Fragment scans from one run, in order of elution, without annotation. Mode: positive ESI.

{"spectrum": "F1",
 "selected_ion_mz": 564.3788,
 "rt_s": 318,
 "peaks": [[564.3798, 100], [503.9315, 28], [484.3867, 29], [451.1611, 30], [425.2033, 36], [382.0692, 32], [366.1726, 28], [366.0738, 29], [352.1659, 31], [306.1447, 35], [304.1445, 31], [302.2131, 31], [229.1507, 29], [217.1369, 30], [209.1388, 28], [203.0998, 28], [200.1360, 28], [195.1198, 37], [151.9942, 28], [128.0596, 28], [116.0735, 31], [110.0999, 35]]}

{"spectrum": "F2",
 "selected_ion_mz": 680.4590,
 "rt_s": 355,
 "peaks": [[603.9250, 53], [551.0834, 55], [543.2342, 56], [541.9750, 65], [538.3709, 45], [537.9881, 55], [517.6968, 71], [515.0632, 100], [477.6674, 48], [466.2061, 57], [325.1649, 53], [318.9219, 58], [298.2000, 48], [295.1458, 67], [266.1628, 58], [266.0515, 47], [249.1405, 48], [244.1671, 65], [176.0761, 47], [173.0949, 67], [131.0006, 49], [112.0797, 56]]}

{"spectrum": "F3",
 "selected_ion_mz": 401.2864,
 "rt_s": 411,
 "peaks": [[401.2855, 100], [338.3073, 7], [311.2400, 8], [296.2964, 13], [294.9510, 10], [283.2599, 7], [283.1829, 8], [280.9694, 9], [277.1405, 7], [256.8586, 7], [252.9927, 7], [252.9136, 8], [249.0024, 10], [209.9989, 9], [192.9181, 10], [182.9124, 7], [178.9630, 11], [176.0734, 7], [143.0992, 7], [133.0976, 7], [131.0006, 11], [128.9856, 9]]}

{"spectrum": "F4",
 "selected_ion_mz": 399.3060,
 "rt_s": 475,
 "peaks": [[399.3058, 100], [397.3354, 9], [382.1793, 10], [379.0998, 13], [378.7206, 9], [345.1978, 11], [343.1215, 9], [321.3867, 13], [307.9799, 11], [296.3148, 12], [296.2874, 10], [283.2498, 19], [269.0526, 9], [225.1556, 14], [221.0403, 14], [207.0393, 12], [196.0201, 13], [173.1000, 12], [162.0944, 9], [154.9392, 9], [125.0960, 11], [109.1028, 11]]}

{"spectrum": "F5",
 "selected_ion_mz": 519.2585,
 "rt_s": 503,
 "peaks": [[519.2559, 100], [516.2905, 10], [471.0080, 10], [463.3045, 10], [419.2491, 16], [368.3584, 11], [366.9253, 11], [363.1707, 21], [360.1596, 11], [347.1504, 11], [343.1728, 10], [328.1033, 11], [321.0088, 12], [308.1227, 11], [307.1120, 11], [296.9034, 9], [261.9877, 10], [251.0422, 19], [232.9999, 9], [187.1414, 11], [176.0679, 12], [135.0055, 10]]}

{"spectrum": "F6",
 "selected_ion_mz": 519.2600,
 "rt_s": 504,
 "peaks": [[519.2614, 100], [517.2316, 10], [516.3549, 16], [474.5794, 11], [471.2938, 11], [469.3193, 10], [433.2077, 10], [431.3271, 10], [419.2280, 10], [363.0788, 9], [349.1542, 12], [337.0986, 10], [307.1062, 13], [275.9937, 10], [270.1432, 9], [252.0472, 10], [251.0522, 12], [224.1080, 10], [191.0536, 10], [176.0578, 9], [156.8805, 9], [149.0916, 14]]}

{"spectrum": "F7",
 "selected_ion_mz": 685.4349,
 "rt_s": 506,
 "peaks": [[685.4333, 90], [354.3083, 5], [354.2669, 22], [353.2654, 100]]}

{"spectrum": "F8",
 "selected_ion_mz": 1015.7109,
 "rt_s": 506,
 "peaks": [[690.1598, 4], [688.4325, 5], [687.4414, 15], [686.4352, 49], [685.4348, 100], [684.3802, 4], [684.3257, 5], [684.1307, 5], [682.2393, 4], [615.6627, 5], [568.2819, 4], [546.2550, 5], [497.2816, 7], [470.9139, 4], [462.3128, 6], [357.1973, 4], [353.2633, 14], [265.8895, 4], [236.9434, 5]]}

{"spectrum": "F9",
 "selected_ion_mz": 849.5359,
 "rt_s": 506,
 "peaks": [[737.2712, 11], [695.3712, 10], [594.2137, 11], [536.3021, 10], [525.3056, 13], [525.2100, 10], [521.2725, 20], [520.2638, 47], [519.2583, 100], [473.3025, 12], [397.9503, 10], [354.2628, 12], [353.2751, 13], [351.8635, 14], [337.1167, 11], [317.9678, 11], [257.1839, 10], [245.7790, 12], [226.8602, 11], [218.9655, 10], [157.1220, 11], [107.9763, 10]]}

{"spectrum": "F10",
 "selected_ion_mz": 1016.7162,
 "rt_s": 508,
 "peaks": [[703.4517, 13], [687.4324, 40], [686.4402, 42], [685.4333, 100], [684.2087, 10], [682.2445, 13], [593.5597, 11], [520.2540, 12], [519.4128, 11], [519.2407, 12], [468.2087, 14], [459.0019, 14], [411.0115, 10], [381.9038, 11], [356.8555, 11], [356.2887, 13], [355.3737, 11], [354.3588, 10], [353.2682, 18], [349.2321, 15], [274.0617, 10], [142.9448, 10]]}

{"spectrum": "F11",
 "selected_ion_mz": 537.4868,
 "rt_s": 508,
 "peaks": [[503.3065, 14], [498.2770, 51], [497.2840, 100], [441.2158, 12], [401.2088, 13], [385.2677, 21], [363.1749, 28], [338.3332, 16], [332.2942, 13], [311.2929, 28], [307.1233, 18], [284.2983, 14], [281.2963, 13], [256.2634, 13], [224.8704, 16], [166.0951, 16], [164.9340, 15], [138.1116, 14], [137.1298, 14], [109.9955, 18], [95.0893, 22], [79.0567, 14]]}

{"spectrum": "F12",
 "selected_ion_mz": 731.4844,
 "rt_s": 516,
 "peaks": [[731.4765, 16], [688.4506, 13], [687.4483, 52], [687.2230, 13], [686.8062, 12], [686.4402, 96], [655.6895, 12], [605.0253, 13], [537.4909, 13], [497.3438, 13], [468.2046, 13], [401.0019, 14], [381.2943, 13], [343.1331, 12], [329.1996, 12], [311.9422, 13], [289.9202, 14], [196.0104, 17], [195.0031, 100], [194.9170, 12], [176.0657, 16], [95.0812, 17]]}

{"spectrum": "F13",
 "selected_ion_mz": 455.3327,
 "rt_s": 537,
 "peaks": [[455.3320, 100], [416.3192, 5], [402.2557, 8], [395.2138, 6], [377.1974, 6], [326.0898, 6], [285.2503, 6], [279.2688, 5], [271.0875, 6], [261.8685, 5], [239.1478, 6], [213.1170, 6], [205.1896, 7], [189.0853, 8], [187.1086, 6], [184.9017, 6], [181.1233, 6], [176.0635, 5], [154.9662, 6], [96.0935, 10], [86.0945, 8], [75.9866, 5]]}

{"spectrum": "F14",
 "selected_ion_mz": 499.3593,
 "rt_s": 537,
 "peaks": [[499.3587, 100], [497.2994, 14], [477.9055, 16], [463.3210, 18], [442.2542, 13], [417.3745, 16], [401.2596, 12], [288.9488, 12], [286.3257, 18], [285.2653, 12], [256.2630, 16], [243.0094, 19], [242.8466, 12], [227.0004, 12], [205.1156, 12], [197.0789, 13], [180.0121, 14], [162.0487, 14], [157.0843, 16], [151.1518, 14], [101.0569, 16], [80.9501, 21]]}

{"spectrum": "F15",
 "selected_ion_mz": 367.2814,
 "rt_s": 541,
 "peaks": [[367.2790, 91], [350.2809, 44], [325.3232, 50], [324.3257, 100], [302.2201, 25], [289.2439, 42], [258.0968, 55], [197.8786, 39], [184.2137, 45], [183.1926, 55], [179.8341, 37], [158.0981, 42], [145.0513, 42], [129.1237, 61], [123.1187, 44], [121.1546, 52], [98.1174, 73], [79.0532, 54]]}

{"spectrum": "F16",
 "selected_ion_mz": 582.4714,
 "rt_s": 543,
 "peaks": [[582.4761, 27], [577.4937, 10], [560.3485, 9], [559.8640, 11], [466.2665, 9], [379.2133, 10], [370.3536, 10], [369.4016, 11], [369.3543, 33], [368.4012, 11], [368.3520, 100], [344.3124, 13], [312.2941, 17], [311.2893, 27], [301.2114, 14], [227.1508, 11], [184.8806, 12], [160.9476, 12], [156.1269, 12], [128.1068, 11], [124.1176, 10], [87.0492, 10]]}

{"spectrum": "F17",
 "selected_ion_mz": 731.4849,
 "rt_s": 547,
 "peaks": [[731.4795, 9], [688.4388, 27], [687.4428, 61], [686.4388, 100], [685.4387, 8], [591.5270, 10], [550.1190, 8], [538.5842, 7], [537.4840, 18], [524.2318, 7], [503.3073, 9], [496.3297, 8], [449.3687, 9], [388.4785, 9], [294.2898, 8], [252.8732, 9], [196.0064, 8], [195.0043, 33], [187.1420, 7], [184.0732, 14], [116.0436, 10], [85.1017, 11]]}

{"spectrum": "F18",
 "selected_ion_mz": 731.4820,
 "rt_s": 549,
 "peaks": [[731.4920, 11], [704.4800, 6], [689.4400, 11], [688.4445, 23], [687.4417, 79], [686.4373, 100], [686.2066, 6], [685.4243, 11], [676.2188, 8], [590.4445, 7], [537.4883, 7], [536.2283, 6], [535.9429, 6], [498.1551, 7], [459.1934, 7], [372.1650, 7], [371.1696, 6], [253.2490, 6], [244.8448, 7], [235.1688, 7], [195.0021, 20], [184.0708, 12]]}

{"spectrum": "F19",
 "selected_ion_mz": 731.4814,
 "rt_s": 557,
 "peaks": [[731.4901, 13], [692.1345, 7], [689.4619, 8], [688.4478, 22], [687.5622, 8], [687.4370, 76], [686.4373, 100], [685.4928, 7], [685.4381, 8], [636.1818, 7], [591.5250, 12], [559.4697, 6], [549.4835, 6], [538.4996, 8], [401.2202, 7], [322.3460, 9], [279.1263, 7], [271.2711, 7], [195.0010, 23], [184.0707, 12], [109.1007, 6], [108.0856, 6]]}

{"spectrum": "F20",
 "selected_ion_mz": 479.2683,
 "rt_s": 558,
 "peaks": [[479.2669, 100], [477.3355, 6], [475.3290, 5], [436.0011, 6], [431.2901, 6], [380.0262, 6], [359.0146, 9], [346.7831, 5], [306.8547, 5], [292.1008, 6], [288.1358, 5], [252.0486, 5], [250.2843, 5], [221.1065, 5], [208.2169, 5], [198.1023, 7], [184.1219, 7], [151.1107, 5], [145.0513, 5], [140.0670, 6], [109.1034, 6], [80.9468, 5]]}

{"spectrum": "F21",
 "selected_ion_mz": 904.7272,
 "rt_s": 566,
 "peaks": [[904.7202, 12], [902.5867, 10], [665.4733, 10], [664.4629, 26], [663.4602, 23], [607.4624, 11], [551.3270, 17], [404.7083, 10], [288.8412, 10], [255.1158, 11], [246.1592, 11], [245.1112, 13], [243.2813, 35], [243.1060, 11], [242.8364, 11], [242.2823, 100], [239.7762, 14], [206.0138, 11], [176.1289, 11], [175.1330, 10], [158.9663, 13], [87.0454, 10]]}

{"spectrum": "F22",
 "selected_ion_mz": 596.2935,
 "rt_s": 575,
 "peaks": [[596.2930, 100], [594.3264, 18], [593.6612, 15], [593.3635, 15], [593.3327, 14], [583.5236, 13], [557.9415, 14], [537.3231, 20], [497.2697, 15], [447.3852, 17], [328.3343, 13], [311.3630, 15], [311.2938, 23], [226.9709, 18], [184.8807, 13], [176.0668, 18], [144.0759, 16], [139.0781, 16], [122.1191, 14], [115.9727, 13], [97.0979, 19], [92.0602, 17]]}

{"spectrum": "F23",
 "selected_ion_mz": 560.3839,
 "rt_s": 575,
 "peaks": [[558.4243, 12], [537.3613, 12], [515.3304, 17], [511.3076, 12], [460.2677, 25], [459.2663, 41], [453.1897, 14], [405.2054, 12], [404.2039, 59], [403.2764, 16], [403.2036, 100], [371.3027, 12], [348.1526, 20], [347.1339, 44], [299.0245, 14], [291.0804, 13], [283.2654, 15], [221.1507, 15], [202.8758, 12], [197.0375, 12], [123.0832, 16], [87.0436, 15]]}

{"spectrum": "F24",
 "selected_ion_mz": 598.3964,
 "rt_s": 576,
 "peaks": [[598.3962, 71], [596.2923, 100], [595.9255, 13], [595.4743, 24], [595.4317, 18], [587.4103, 12], [551.3093, 12], [337.1841, 13], [281.1063, 12], [246.1406, 15], [221.0443, 14], [217.1045, 13], [210.1086, 12], [205.1019, 13], [189.0966, 12], [177.1123, 18], [166.0887, 13], [162.0769, 13], [144.0736, 15], [134.0857, 13], [133.0904, 15], [86.0984, 16]]}

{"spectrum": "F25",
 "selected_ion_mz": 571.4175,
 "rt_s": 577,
 "peaks": [[571.4177, 100], [569.3187, 10], [535.7183, 10], [524.3362, 8], [507.2707, 8], [457.3089, 8], [410.9435, 8], [398.2800, 9], [396.3819, 9], [385.1824, 8], [312.3273, 9], [283.2705, 7], [234.1247, 10], [221.1333, 9], [201.1639, 8], [181.0838, 8], [175.1596, 9], [174.0144, 9], [155.1103, 10], [117.0135, 7], [116.0157, 10], [111.1202, 9]]}

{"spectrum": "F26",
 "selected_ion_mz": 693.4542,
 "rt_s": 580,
 "peaks": [[693.4517, 100], [691.4461, 11], [650.6284, 8], [623.3312, 8], [597.5032, 8], [552.5076, 8], [551.4980, 42], [551.4286, 8], [549.4915, 9], [505.3494, 23], [483.3743, 11], [467.2194, 7], [437.2053, 20], [291.2210, 8], [240.2349, 8], [233.1857, 7], [224.9448, 8], [216.9198, 7], [203.0456, 8], [121.1040, 8], [115.0795, 7], [97.1037, 8]]}

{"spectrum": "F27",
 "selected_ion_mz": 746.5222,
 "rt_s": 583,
 "peaks": [[744.5536, 29], [742.5193, 15], [663.4507, 77], [661.4419, 17], [608.3890, 24], [605.5320, 38], [604.5380, 48], [603.5349, 100], [551.3192, 15], [474.3192, 17], [448.3318, 19], [307.1713, 16], [303.1950, 15], [301.1251, 15], [262.2520, 16], [233.1763, 19], [215.1391, 31], [186.1227, 39], [175.1646, 17], [175.1335, 35], [117.0906, 22], [115.0775, 18]]}

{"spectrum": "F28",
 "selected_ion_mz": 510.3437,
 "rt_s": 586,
 "peaks": [[510.3418, 100], [508.5843, 12], [507.3756, 12], [507.3163, 14], [495.4473, 15], [336.2627, 12], [331.1786, 12], [293.1953, 12], [284.8143, 12], [274.2720, 13], [265.1603, 12], [248.0652, 15], [232.1269, 12], [228.2273, 19], [177.1114, 15], [149.0220, 13], [139.0592, 17], [133.0854, 14], [109.1090, 13], [89.0580, 16], [62.9515, 13], [49.0485, 15]]}

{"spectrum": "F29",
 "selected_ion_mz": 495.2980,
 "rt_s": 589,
 "peaks": [[495.2985, 100], [493.5373, 9], [493.4666, 5], [492.3765, 7], [481.3625, 6], [439.6936, 6], [403.3291, 7], [380.7462, 6], [377.2284, 6], [375.3427, 6], [362.2110, 7], [318.0416, 6], [309.1040, 6], [303.7416, 6], [283.2529, 7], [259.7978, 6], [255.2233, 8], [235.1257, 7], [165.1073, 5], [132.1017, 7], [122.0662, 5], [81.0682, 6]]}

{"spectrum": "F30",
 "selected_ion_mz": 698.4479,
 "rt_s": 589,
 "peaks": [[698.4455, 100], [696.4866, 14], [695.9702, 22], [695.4318, 13], [642.4088, 14], [561.4885, 14], [459.2948, 14], [359.1906, 24], [341.1865, 13], [311.2852, 13], [295.1897, 12], [264.1867, 14], [258.1639, 37], [229.1408, 24], [203.1227, 17], [201.1209, 12], [200.1224, 32], [145.0861, 12], [117.0958, 13], [101.0630, 13], [88.0459, 12], [87.0434, 50]]}

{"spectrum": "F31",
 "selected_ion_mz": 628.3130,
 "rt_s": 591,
 "peaks": [[628.3110, 17], [499.2761, 5], [498.2788, 44], [497.2775, 100], [497.0850, 5], [496.5755, 4], [494.1950, 4], [491.2033, 5], [443.2251, 5], [442.2179, 7], [441.2192, 18], [419.2893, 4], [371.2800, 4], [307.1147, 4], [265.2006, 6], [233.0846, 5], [228.1458, 5], [154.0243, 4], [149.0329, 5], [135.0793, 4], [133.1019, 4], [132.1016, 5]]}

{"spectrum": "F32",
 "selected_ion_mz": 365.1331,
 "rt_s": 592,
 "peaks": [[363.1596, 87], [363.1344, 61], [349.3276, 61], [345.1602, 52], [317.3220, 90], [298.3022, 55], [293.0892, 65], [279.1490, 68], [223.1114, 84], [196.0782, 79], [192.8542, 60], [188.1623, 61], [184.1644, 66], [173.8301, 100], [166.1663, 77], [157.0643, 63], [150.9245, 56], [149.1397, 77], [135.1139, 94], [124.1150, 63], [118.0842, 79], [116.0773, 71]]}

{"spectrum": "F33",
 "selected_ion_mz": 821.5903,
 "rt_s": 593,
 "peaks": [[821.5899, 100], [762.4834, 13], [752.0132, 9], [686.5280, 9], [664.2466, 8], [598.3917, 9], [550.2938, 10], [537.0698, 8], [521.3569, 8], [513.5924, 8], [397.6955, 9], [374.9113, 9], [364.2111, 9], [310.1917, 8], [305.2365, 9], [265.2538, 8], [232.1569, 8], [221.1501, 9], [177.1123, 8], [157.0793, 9], [135.1140, 8], [118.0907, 8]]}

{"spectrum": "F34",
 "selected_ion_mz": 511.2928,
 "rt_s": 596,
 "peaks": [[511.2906, 100], [509.3598, 17], [506.4209, 11], [456.4425, 11], [404.2216, 14], [371.1657, 10], [285.1274, 13], [241.8900, 12], [227.0613, 13], [212.7597, 15], [196.2017, 11], [177.9942, 11], [174.8810, 14], [149.0215, 11], [145.0946, 12], [132.1091, 11], [127.0338, 13], [124.0912, 14], [109.1052, 14], [87.0438, 12], [84.0469, 13], [81.0327, 12]]}

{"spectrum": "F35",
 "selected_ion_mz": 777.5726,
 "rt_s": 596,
 "peaks": [[777.5703, 100], [775.8403, 11], [775.0211, 11], [774.5883, 32], [773.5897, 33], [663.4686, 18], [663.4348, 15], [634.0748, 11], [551.3253, 14], [489.3352, 11], [373.0179, 11], [255.1557, 15], [250.2186, 11], [219.1717, 17], [215.1469, 13], [207.1286, 12], [203.1313, 10], [178.9130, 15], [175.1317, 26], [132.1022, 10], [118.0827, 11], [89.0640, 12]]}

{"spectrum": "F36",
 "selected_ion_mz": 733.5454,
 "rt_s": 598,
 "peaks": [[733.5432, 100], [692.2717, 7], [629.4169, 6], [607.3699, 6], [597.4846, 6], [592.5333, 11], [590.5170, 11], [589.5072, 12], [537.4908, 6], [533.3280, 6], [433.2905, 8], [424.0833, 6], [367.1889, 6], [365.2564, 5], [341.3421, 6], [242.8490, 6], [195.0051, 9], [184.0666, 6], [183.2059, 6], [167.9784, 6], [118.0954, 6], [117.0952, 6]]}

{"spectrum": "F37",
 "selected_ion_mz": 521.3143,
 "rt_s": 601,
 "peaks": [[521.3138, 100], [519.4450, 62], [519.4154, 71], [519.0186, 59], [434.1512, 62], [432.3472, 62], [432.2728, 88], [379.2317, 66], [313.2635, 68], [288.1423, 62], [273.1245, 53], [228.1164, 57], [219.2097, 66], [181.0782, 59], [174.1269, 62], [168.9252, 82], [157.0846, 68], [149.0243, 98], [149.0081, 85], [123.1185, 59], [103.0775, 54], [97.1097, 68]]}

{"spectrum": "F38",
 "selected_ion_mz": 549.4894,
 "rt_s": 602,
 "peaks": [[547.2940, 25], [546.3479, 38], [543.5589, 25], [510.3146, 44], [509.3752, 38], [509.3162, 100], [413.2652, 23], [376.2144, 21], [371.1534, 22], [361.3005, 25], [361.1229, 24], [317.1849, 21], [299.2991, 23], [271.2846, 26], [263.1381, 21], [259.1259, 23], [215.0561, 22], [187.0493, 20], [181.1532, 28], [151.1130, 27], [119.0868, 25], [89.0075, 24]]}

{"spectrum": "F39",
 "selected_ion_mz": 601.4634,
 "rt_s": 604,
 "peaks": [[601.4630, 100], [599.4373, 11], [599.3934, 11], [589.3721, 7], [555.2958, 6], [512.4945, 7], [499.2734, 8], [497.2898, 7], [457.3673, 6], [438.1322, 7], [435.1124, 6], [431.3471, 6], [431.2706, 7], [361.1565, 7], [315.2050, 8], [313.1929, 8], [284.2644, 7], [280.2700, 7], [227.1924, 6], [204.0581, 6], [160.0810, 7], [119.9582, 6]]}

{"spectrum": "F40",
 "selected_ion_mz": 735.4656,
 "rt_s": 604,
 "peaks": [[735.4708, 100], [733.5481, 67], [732.1943, 17], [696.4559, 18], [695.4509, 30], [691.4600, 18], [599.4913, 20], [597.5759, 20], [597.4900, 23], [591.5266, 22], [577.5359, 17], [575.5062, 43], [549.5627, 18], [549.4923, 20], [513.4265, 16], [413.2100, 56], [195.0039, 28], [185.1264, 16], [164.0076, 42], [133.0838, 25], [120.9660, 26], [117.0958, 18]]}

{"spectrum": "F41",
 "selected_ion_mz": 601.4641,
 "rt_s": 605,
 "peaks": [[601.4628, 100], [599.5286, 10], [598.8866, 12], [598.3835, 10], [581.3792, 11], [555.6852, 11], [528.2439, 9], [500.7542, 12], [492.4657, 11], [469.1296, 11], [446.2298, 9], [441.3217, 11], [328.0319, 10], [306.2801, 10], [221.0768, 10], [215.1202, 10], [210.0452, 10], [205.1218, 9], [203.1421, 10], [189.1622, 10], [178.1132, 11], [111.1117, 9]]}

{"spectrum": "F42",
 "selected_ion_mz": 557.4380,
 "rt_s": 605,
 "peaks": [[557.4385, 100], [555.5496, 5], [555.4229, 6], [555.3339, 6], [554.8713, 7], [554.3488, 7], [515.3452, 5], [515.3129, 5], [514.3402, 5], [513.3417, 7], [379.2550, 6], [348.1147, 7], [345.1797, 6], [345.0864, 6], [311.2975, 10], [270.2738, 6], [246.0751, 6], [224.2359, 5], [145.0463, 6], [133.1046, 8], [100.0883, 6], [81.0701, 7]]}

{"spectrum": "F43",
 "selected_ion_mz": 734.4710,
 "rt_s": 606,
 "peaks": [[734.4686, 100], [732.4634, 13], [695.4611, 15], [607.3749, 11], [597.4875, 16], [590.5273, 13], [589.5061, 14], [575.4987, 13], [563.3882, 13], [548.3901, 11], [545.3730, 10], [480.2537, 12], [479.2378, 13], [438.2913, 11], [255.1732, 11], [195.0042, 20], [167.9762, 27], [164.0071, 22], [141.1702, 10], [120.9806, 12], [117.0958, 13], [101.0612, 10]]}

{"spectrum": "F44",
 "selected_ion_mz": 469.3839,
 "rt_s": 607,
 "peaks": [[469.3850, 100], [467.5432, 8], [467.3706, 8], [467.3270, 9], [467.2176, 9], [426.8142, 13], [422.9665, 11], [365.3400, 12], [355.0854, 15], [298.3412, 9], [268.0758, 9], [255.2272, 11], [242.9513, 8], [226.2619, 10], [202.0303, 8], [198.9567, 9], [167.1165, 11], [142.1237, 11], [109.0988, 10], [105.0773, 14], [93.0663, 9], [89.0564, 11]]}

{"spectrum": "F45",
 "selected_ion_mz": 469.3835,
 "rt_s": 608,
 "peaks": [[469.3837, 100], [467.5413, 5], [467.3735, 5], [467.0341, 5], [466.9997, 5], [427.2842, 6], [368.3430, 7], [335.1660, 5], [323.1814, 6], [319.1308, 7], [298.3402, 5], [285.2873, 5], [240.1514, 5], [211.1294, 4], [200.9546, 6], [197.0092, 8], [194.1928, 5], [187.1141, 7], [185.1289, 5], [165.0894, 6], [140.0689, 5], [81.0682, 6]]}

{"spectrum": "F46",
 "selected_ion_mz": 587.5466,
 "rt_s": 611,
 "peaks": [[587.5483, 100], [585.4532, 19], [584.5364, 24], [554.3276, 16], [542.4614, 15], [533.2750, 15], [525.4974, 16], [405.3397, 15], [341.3275, 14], [323.1824, 20], [289.1727, 16], [289.0797, 17], [251.0617, 15], [184.8888, 23], [176.0684, 14], [175.1306, 15], [168.8401, 19], [163.1061, 17], [132.0975, 15], [125.0629, 14], [121.1021, 16], [115.1096, 16]]}

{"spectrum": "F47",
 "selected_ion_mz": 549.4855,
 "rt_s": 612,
 "peaks": [[547.8674, 70], [547.4941, 95], [547.4412, 88], [547.2441, 72], [535.3992, 82], [521.8204, 84], [403.2932, 85], [383.1745, 77], [349.1646, 80], [346.7912, 73], [333.1929, 70], [313.2842, 88], [313.1962, 78], [298.3441, 77], [284.2575, 72], [282.2735, 72], [255.1472, 88], [225.0728, 86], [150.0224, 100], [123.0411, 69], [118.1038, 74], [89.0599, 76]]}

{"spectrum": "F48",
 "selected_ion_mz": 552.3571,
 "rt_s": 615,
 "peaks": [[552.3522, 40], [550.6264, 100], [550.4259, 7], [549.8664, 7], [487.8050, 9], [485.0341, 8], [419.3394, 7], [395.0369, 7], [367.3449, 7], [344.3270, 7], [327.1935, 7], [299.2962, 7], [298.3491, 8], [296.2622, 9], [282.2815, 16], [281.0363, 8], [235.1750, 9], [176.0630, 9], [166.0900, 9], [151.0055, 10], [132.0974, 7], [109.0988, 8]]}

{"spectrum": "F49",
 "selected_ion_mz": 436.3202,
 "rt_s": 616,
 "peaks": [[436.3217, 100], [434.3553, 5], [433.3615, 6], [428.8090, 6], [420.8233, 7], [420.2805, 6], [419.3972, 5], [406.3666, 5], [386.2446, 5], [381.2585, 6], [380.2524, 11], [379.0894, 6], [301.9539, 5], [270.1632, 6], [239.9091, 7], [230.0184, 7], [221.0241, 5], [216.1219, 6], [178.9981, 5], [165.1259, 6], [149.0250, 7], [132.0999, 6]]}

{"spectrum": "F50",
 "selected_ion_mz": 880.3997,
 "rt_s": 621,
 "peaks": [[793.5637, 9], [739.5023, 10], [735.4847, 12], [714.4897, 23], [713.5850, 10], [713.4921, 23], [712.4830, 100], [707.9565, 8], [669.4562, 28], [586.4135, 11], [571.4672, 10], [534.8945, 9], [438.2869, 13], [413.2151, 9], [376.0025, 10], [316.2015, 8], [217.1154, 8], [215.1494, 15], [214.1301, 12], [186.1179, 11], [185.1185, 8], [157.1246, 11]]}

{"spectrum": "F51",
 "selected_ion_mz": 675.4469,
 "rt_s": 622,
 "peaks": [[675.4474, 100], [673.4898, 35], [672.4521, 34], [631.3393, 25], [626.5333, 26], [611.1243, 30], [437.7217, 25], [379.2480, 29], [371.7058, 23], [273.1842, 24], [270.0031, 32], [261.1945, 23], [235.1541, 29], [234.1826, 24], [215.1644, 25], [210.1118, 25], [207.2058, 31], [206.1377, 26], [175.1298, 26], [157.1207, 33], [146.0803, 27], [121.9261, 27]]}

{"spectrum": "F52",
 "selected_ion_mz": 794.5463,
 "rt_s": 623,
 "peaks": [[735.5021, 14], [735.4584, 26], [734.4715, 69], [679.5121, 15], [665.4578, 16], [664.5740, 13], [664.4604, 77], [663.4561, 100], [629.3201, 15], [622.2564, 15], [611.9256, 18], [609.3947, 17], [607.3863, 34], [589.0265, 15], [571.4245, 13], [549.4945, 13], [279.2002, 16], [206.1370, 17], [175.1391, 15], [130.1569, 24], [117.0860, 14], [108.0880, 17]]}

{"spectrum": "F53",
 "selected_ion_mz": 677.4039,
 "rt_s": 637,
 "peaks": [[677.4050, 100], [675.4297, 14], [674.5374, 14], [597.0132, 14], [583.3846, 14], [573.4450, 15], [554.4022, 14], [539.4927, 14], [532.3550, 17], [453.1772, 19], [451.3720, 15], [445.2394, 16], [372.1614, 13], [279.2297, 13], [265.1510, 17], [247.2085, 15], [244.1611, 13], [227.1238, 13], [197.1660, 18], [157.1246, 13], [118.0868, 17], [117.0908, 13]]}

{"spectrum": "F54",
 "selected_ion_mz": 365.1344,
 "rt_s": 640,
 "peaks": [[363.2755, 38], [363.1694, 100], [350.3250, 41], [324.3338, 51], [321.2372, 25], [319.3730, 23], [308.1371, 21], [261.0333, 46], [226.9799, 29], [215.8088, 46], [209.0810, 37], [193.1198, 52], [193.0894, 32], [184.1730, 59], [183.1842, 38], [171.8261, 38]]}

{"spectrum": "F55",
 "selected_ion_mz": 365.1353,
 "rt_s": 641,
 "peaks": [[363.3324, 27], [349.3397, 46], [347.1584, 42], [325.1721, 40], [324.3159, 29], [305.1539, 43], [266.2948, 54], [263.0929, 39], [220.1083, 70], [199.9615, 27], [184.9021, 65], [184.1919, 32], [183.1815, 100], [137.0553, 53], [132.1019, 48], [56.0183, 46]]}

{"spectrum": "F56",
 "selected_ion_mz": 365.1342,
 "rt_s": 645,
 "peaks": [[365.1328, 100], [363.3207, 56], [363.1161, 54], [350.4066, 48], [349.2094, 50], [348.9865, 35], [339.2842, 48], [309.1183, 45], [305.1536, 49], [256.2663, 56], [253.9326, 30], [251.0927, 31], [219.2036, 56], [184.8884, 38], [184.1890, 59], [183.1868, 47], [181.1690, 38], [166.1641, 62], [149.1351, 43], [95.0829, 53], [87.1010, 64], [85.1033, 63]]}

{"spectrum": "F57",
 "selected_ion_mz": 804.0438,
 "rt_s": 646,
 "peaks": [[802.4485, 63], [801.6247, 25], [800.5780, 22], [735.4681, 44], [734.4683, 100], [639.0631, 19], [564.4965, 23], [493.3258, 19], [319.2149, 18], [302.7484, 21], [280.1602, 19], [266.2654, 27], [261.1710, 20], [259.1633, 23], [258.1633, 21], [244.1639, 20], [204.1518, 22], [203.1203, 32], [200.1216, 23], [117.0928, 22], [99.1042, 24], [87.0445, 23]]}

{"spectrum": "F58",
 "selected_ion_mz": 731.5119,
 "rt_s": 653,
 "peaks": [[729.3953, 39], [728.4817, 52], [727.9639, 65], [727.4777, 69], [716.5254, 33], [687.4582, 32], [686.4363, 36], [643.3586, 31], [596.9653, 33], [590.5131, 43], [589.5209, 43], [409.7838, 31], [235.1586, 40], [215.1609, 40], [206.1340, 77], [195.0033, 33], [177.1145, 37], [175.1349, 43], [157.1209, 100], [148.9826, 33], [99.0828, 33], [96.0354, 37]]}

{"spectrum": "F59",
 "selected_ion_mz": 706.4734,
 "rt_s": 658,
 "peaks": [[706.4634, 15], [703.4960, 9], [703.4458, 14], [702.4339, 10], [663.4484, 10], [621.3926, 9], [565.5121, 18], [564.5731, 12], [564.5041, 36], [563.5005, 100], [561.7279, 8], [437.7582, 9], [274.1900, 9], [258.1699, 9], [244.1765, 9], [216.9215, 8], [215.1427, 8], [200.1227, 10], [175.1462, 10], [158.9664, 13], [142.1212, 8], [135.1166, 8]]}

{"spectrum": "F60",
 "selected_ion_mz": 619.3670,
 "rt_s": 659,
 "peaks": [[619.3706, 100], [617.3997, 28], [616.5770, 12], [616.5266, 13], [573.3557, 22], [569.9866, 12], [441.3848, 13], [389.2936, 14], [380.9568, 13], [357.2201, 14], [313.1816, 18], [240.0782, 13], [175.0070, 14], [166.0899, 12], [138.0650, 12], [132.1089, 16], [131.0372, 15], [125.1274, 14], [123.1120, 12], [123.0414, 12], [117.0935, 16], [107.0817, 12]]}

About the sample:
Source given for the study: Homo sapiens
Mass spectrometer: maXis
Preparation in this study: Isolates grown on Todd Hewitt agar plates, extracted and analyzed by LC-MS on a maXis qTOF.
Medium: Todd Hewitt agar
Material: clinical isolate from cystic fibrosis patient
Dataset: CF Strains Todd Hewitt Agar
Keywords: Cystic fibrosis, bacterial isolates
